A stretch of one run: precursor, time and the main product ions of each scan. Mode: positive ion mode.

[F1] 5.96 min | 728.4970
108.0818,1;
117.0870,2;
175.1303,2;
186.1233,2;
215.1449,1;
233.1729,1;
244.1666,2;
273.1848,1;
389.2531,1;
505.3331,1;
724.4693,4;
724.9684,7;
725.4645,4;
725.5518,3;
726.0159,3;
726.4940,3;
726.9958,1;
728.4962,100

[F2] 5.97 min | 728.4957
117.0876,3;
137.1034,1;
175.1344,2;
186.1238,3;
215.1450,2;
233.1775,2;
244.1649,1;
273.1859,3;
447.2946,1;
621.4170,1;
724.4697,2;
724.9709,5;
725.4833,2;
725.5468,3;
726.0153,4;
726.5170,4;
726.9857,2;
728.4964,100

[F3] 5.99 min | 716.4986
115.0735,9;
117.0877,21;
157.1018,11;
175.1313,17;
185.1155,19;
186.1224,19;
214.1373,25;
215.1454,22;
233.1729,13;
273.1862,11;
302.2117,9;
389.2500,11;
447.2910,17;
505.3322,10;
713.4720,100;
713.9748,77;
714.4800,41;
714.9773,21

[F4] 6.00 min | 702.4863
87.0402,53;
99.0774,24;
108.0826,34;
115.0713,24;
117.0865,67;
137.1037,23;
157.1215,39;
175.1321,37;
200.1206,100;
203.1271,30;
204.1508,24;
229.1419,57;
233.1759,45;
287.1837,27;
365.1364,45;
417.2461,25;
699.4920,28;
699.5649,27

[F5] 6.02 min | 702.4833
87.0398,100;
117.0881,88;
157.1207,33;
175.1307,28;
200.1189,52;
203.1260,32;
229.1451,40;
233.1785,37;
258.1601,36;
287.6875,24;
319.2188,25;
365.1351,44;
417.2431,31;
698.5598,31;
699.4788,44;
699.5229,31;
699.5630,29;
700.5607,33

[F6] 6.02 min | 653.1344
99.0751,9;
108.0821,15;
115.0719,5;
117.0871,15;
137.1043,13;
166.1244,7;
175.1322,8;
186.1246,7;
195.1456,8;
195.8035,7;
215.1480,13;
233.1727,10;
235.1598,6;
337.1057,100;
338.1096,15;
505.3331,7;
651.4470,7;
651.5222,5

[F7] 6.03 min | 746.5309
115.0718,34;
117.0874,100;
157.1012,40;
175.1295,41;
186.1216,55;
215.1443,87;
233.1759,30;
244.1667,66;
273.1876,46;
302.2047,57;
331.2286,33;
389.2553,30;
447.2979,43;
505.3355,35;
563.3794,28;
679.4556,37;
743.5982,28;
744.8439,75

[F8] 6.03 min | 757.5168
87.0375,4;
101.0909,3;
115.0730,2;
117.0885,8;
157.1212,4;
175.1328,9;
195.1449,2;
233.1773,4;
445.2307,4;
457.3120,3;
753.4844,4;
753.5447,2;
753.9748,5;
754.4878,6;
754.5550,3;
755.0319,6;
755.5590,20;
757.5176,100

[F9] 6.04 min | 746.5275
99.0743,61;
117.0872,91;
175.1313,52;
186.1226,100;
215.1444,82;
233.1755,38;
244.1653,80;
273.1866,64;
291.2162,30;
389.2527,43;
447.2945,56;
448.2916,30;
505.3374,43;
563.3743,33;
621.4163,52;
679.4686,48;
737.5066,34;
744.8478,92

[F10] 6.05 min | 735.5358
87.0384,15;
99.0763,31;
108.0822,67;
115.0717,20;
117.0873,73;
137.1041,50;
157.1191,24;
166.1274,31;
175.1312,100;
195.1450,14;
204.1517,57;
233.1732,84;
262.1951,45;
291.2181,27;
349.2644,17;
367.2667,14;
733.4836,17;
733.5499,69

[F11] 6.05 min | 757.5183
99.0792,1;
117.0881,3;
137.1055,1;
175.1316,3;
186.1216,2;
215.1495,1;
233.1756,2;
291.2181,1;
445.2278,1;
447.2881,1;
505.3378,1;
753.5050,1;
753.9878,1;
754.4924,2;
754.5629,1;
755.0427,3;
755.5424,5;
757.5179,100

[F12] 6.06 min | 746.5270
99.0761,24;
101.0924,37;
117.0866,66;
157.1013,24;
175.1309,61;
186.1228,100;
215.1441,95;
233.1753,44;
244.1661,79;
273.1869,71;
302.2070,37;
331.2297,26;
389.2541,28;
447.2900,34;
505.3366,45;
563.3767,31;
621.4189,34;
744.8420,41

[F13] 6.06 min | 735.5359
87.0401,15;
99.0762,39;
108.0819,76;
115.0711,33;
117.0878,70;
137.1042,55;
157.1186,38;
166.1267,48;
175.1315,100;
195.1458,27;
204.1518,51;
233.1738,99;
234.1801,12;
262.1960,32;
291.2172,50;
367.2681,13;
407.2954,12;
733.5399,12

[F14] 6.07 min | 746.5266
99.0761,29;
115.0713,29;
117.0872,67;
157.1005,38;
175.1317,45;
186.1232,100;
215.1453,77;
233.1727,30;
244.1663,67;
273.1870,62;
302.2075,55;
389.2505,33;
447.2949,36;
505.3339,36;
563.3792,30;
621.4185,29;
679.4583,23;
744.8442,25

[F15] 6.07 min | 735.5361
87.0383,15;
99.0751,22;
108.0824,60;
115.0711,38;
117.0881,72;
137.1032,46;
157.1204,27;
166.1250,38;
175.1310,100;
176.1347,11;
195.1480,16;
204.1516,40;
233.1750,87;
262.1949,40;
291.2175,46;
320.2358,10;
367.2697,15;
425.3131,12

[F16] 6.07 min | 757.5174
108.0822,1;
115.0735,1;
117.0884,2;
157.1210,1;
175.1309,2;
186.1215,2;
215.1456,1;
233.1750,2;
244.1617,1;
302.2068,1;
447.2902,1;
505.3396,1;
621.4203,1;
753.4924,1;
754.5525,1;
755.0362,3;
755.5446,3;
757.5182,100

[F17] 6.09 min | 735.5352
87.0394,13;
99.0751,29;
101.0912,21;
108.0817,54;
115.0720,37;
117.0875,77;
137.1036,50;
157.1187,34;
166.1255,53;
175.1307,100;
195.1481,22;
204.1532,54;
233.1744,98;
262.1947,42;
291.2153,38;
349.2592,13;
367.2681,13;
425.3102,19

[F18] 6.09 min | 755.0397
117.0896,30;
157.1181,39;
186.1242,34;
233.1739,39;
244.1658,45;
273.1881,39;
331.2287,26;
337.1084,28;
389.2491,35;
505.3316,43;
506.3382,31;
679.4646,26;
746.5184,36;
751.5258,47;
751.5900,38;
752.5343,40;
753.4785,100;
755.0404,98

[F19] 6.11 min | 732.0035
87.0398,41;
99.0765,26;
101.0930,24;
108.0815,74;
115.0711,50;
117.0878,83;
137.1047,65;
157.1203,37;
166.1254,52;
175.1309,100;
195.1481,30;
204.1512,53;
233.1739,100;
234.1766,19;
262.1954,34;
291.2154,42;
349.2603,23;
367.2662,18

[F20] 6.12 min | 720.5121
87.0389,24;
99.0749,32;
101.0926,20;
108.0832,49;
115.0730,33;
117.0868,100;
118.0906,16;
137.1033,20;
157.1195,29;
166.1251,41;
175.1303,89;
195.1464,18;
224.1684,20;
233.1741,66;
291.2173,25;
349.2611,14;
717.5372,32;
718.5532,19

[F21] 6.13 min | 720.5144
87.0407,69;
99.0754,16;
101.0920,19;
108.0816,46;
115.0722,30;
117.0867,76;
137.1050,42;
157.1191,29;
166.1250,32;
175.1314,100;
195.1471,13;
233.1742,44;
291.2129,20;
349.2614,19;
425.3089,13;
717.5038,13;
717.5516,18;
718.5487,13

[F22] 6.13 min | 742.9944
87.0389,15;
115.0725,11;
117.0880,23;
157.1036,13;
175.1285,19;
185.1139,14;
186.1228,40;
215.1441,14;
233.1723,12;
244.1657,14;
302.2075,22;
389.2509,13;
447.2921,13;
505.3296,14;
563.3782,11;
621.4247,14;
739.5657,20;
742.9993,100

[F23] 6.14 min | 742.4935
115.0719,8;
117.0890,7;
157.1157,4;
185.1146,6;
215.1449,6;
244.1649,5;
387.2386,4;
389.2549,5;
447.2958,6;
503.3098,5;
505.3338,9;
621.4174,4;
679.4575,5;
739.5679,17;
740.0206,5;
740.5223,9;
740.5739,6;
742.4938,100

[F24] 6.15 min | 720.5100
87.0387,38;
99.0741,16;
108.0822,41;
115.0708,26;
117.0882,100;
135.1004,11;
137.1063,43;
159.1357,11;
166.1248,34;
175.1324,68;
176.1328,12;
203.1250,12;
204.1532,11;
233.1739,54;
291.2203,22;
349.2635,10;
717.5425,12;
718.4930,10

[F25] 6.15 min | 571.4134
81.0253,10;
108.0801,10;
115.1086,14;
116.1117,13;
117.0860,12;
173.1550,20;
185.1314,16;
231.1955,10;
233.1738,10;
289.2296,11;
317.1759,30;
337.1034,29;
365.1374,13;
381.3537,15;
493.4170,20;
543.3618,10;
569.3755,10;
569.4362,100

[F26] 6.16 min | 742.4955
99.0765,4;
101.0907,4;
117.0876,11;
186.1214,6;
214.1362,4;
215.1407,8;
233.1727,6;
235.1638,4;
244.1677,7;
273.1862,9;
302.2100,5;
503.0942,4;
621.4077,4;
679.4683,4;
739.5660,21;
740.5177,11;
740.5645,9;
742.4934,100

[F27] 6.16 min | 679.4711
117.0914,4;
175.1324,5;
233.1746,6;
267.1815,4;
337.1053,46;
338.1088,9;
365.1371,100;
366.1385,31;
367.1394,5;
380.7543,4;
409.2683,8;
438.7914,7;
467.3069,6;
487.8347,5;
676.4935,4;
676.7778,4;
677.1277,4;
677.4980,20

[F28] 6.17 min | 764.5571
99.0765,19;
101.0928,14;
108.0826,26;
115.0711,37;
117.0874,94;
137.1033,26;
157.1193,13;
159.1342,15;
166.1249,45;
175.1317,100;
195.1455,24;
204.1518,23;
215.1634,13;
233.1756,56;
262.1965,20;
291.2177,34;
349.2598,21;
483.3560,12

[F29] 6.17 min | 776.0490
81.0253,34;
115.0733,27;
117.0866,54;
157.1024,27;
175.1301,46;
186.1242,100;
215.1435,68;
233.1737,32;
244.1619,35;
273.1861,49;
331.2361,33;
389.2541,28;
445.2777,35;
447.2955,44;
505.3356,29;
563.3730,54;
621.4146,36;
737.4976,29

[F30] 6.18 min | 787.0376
117.0912,3;
175.1324,2;
206.1348,2;
365.1367,11;
447.2916,3;
505.3375,3;
621.4218,3;
679.4656,3;
783.5375,36;
783.6115,11;
783.8705,43;
784.0682,3;
784.2061,26;
784.5478,20;
784.8938,5;
785.2286,3;
785.5304,23;
787.0380,100

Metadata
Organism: Homo sapiens
Acquired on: maXis
This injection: clinical group: healthy; material: skin
Title: DrugMetabolism
